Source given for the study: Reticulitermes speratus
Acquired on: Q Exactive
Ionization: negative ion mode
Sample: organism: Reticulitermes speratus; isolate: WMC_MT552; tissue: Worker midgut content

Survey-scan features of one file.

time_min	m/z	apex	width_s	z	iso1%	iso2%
2.59	291.029	3.9e4	44	-	-	-
2.59	412.852	3.5e4	35	-	-	-
2.59	339.838	3.2e4	5	-	-	-
2.59	253.919	2.9e4	116	-	-	-
2.59	418.845	2.8e4	42	-	-	-
2.59	450.844	2.7e4	19	-	-	-
2.59	434.893	2.6e4	16	-	-	-
2.59	371.849	2.5e4	35	-	-	-
2.59	419.855	2.4e4	29	-	-	-
2.59	262.858	2.2e4	21	-	-	-
2.59	379.839	2.0e4	25	-	-	-
2.59	435.894	1.9e4	47	-	-	-
2.59	340.855	1.9e4	14	-	-	-
2.59	384.885	1.4e4	44	-	-	-
2.62	252.997	2.5e4	15	-	-	-
2.62	317.880	1.8e4	13	-	-	-
2.62	327.955	1.6e4	13	-	-	-
2.66	446.988	3.0e4	29	-	-	-
2.66	360.881	2.3e4	25	-	-	-
2.66	485.838	2.2e4	19	-	-	-
2.66	317.965	2.1e4	19	-	-	-
2.66	231.871	1.8e4	25	-	-	-
2.66	482.837	1.8e4	13	-	-	-
2.66	377.909	1.6e4	16	-	-	-
2.66	311.975	1.5e4	30	-	-	-
2.70	439.888	3.5e4	54	-	-	-
2.70	270.031	2.0e4	26	-	-	-
2.70	252.916	2.0e4	29	-	-	-
2.70	237.907	1.8e4	18	-	-	-
2.70	410.812	1.8e4	28	-	-	-
2.70	358.921	1.7e4	34	-	-	-
2.75	459.836	2.4e4	28	-	-	-
2.75	344.032	1.9e4	26	-	-	-
2.75	518.833	1.8e4	13	-	-	-
2.75	396.046	1.6e4	36	-	-	-
2.75	435.856	1.5e4	18	-	-	-
2.75	443.865	1.5e4	21	-	-	-
2.79	475.849	2.7e4	144	-	-	-
2.79	556.815	2.3e4	69	-	-	-
2.79	532.924	1.8e4	34	-	-	-
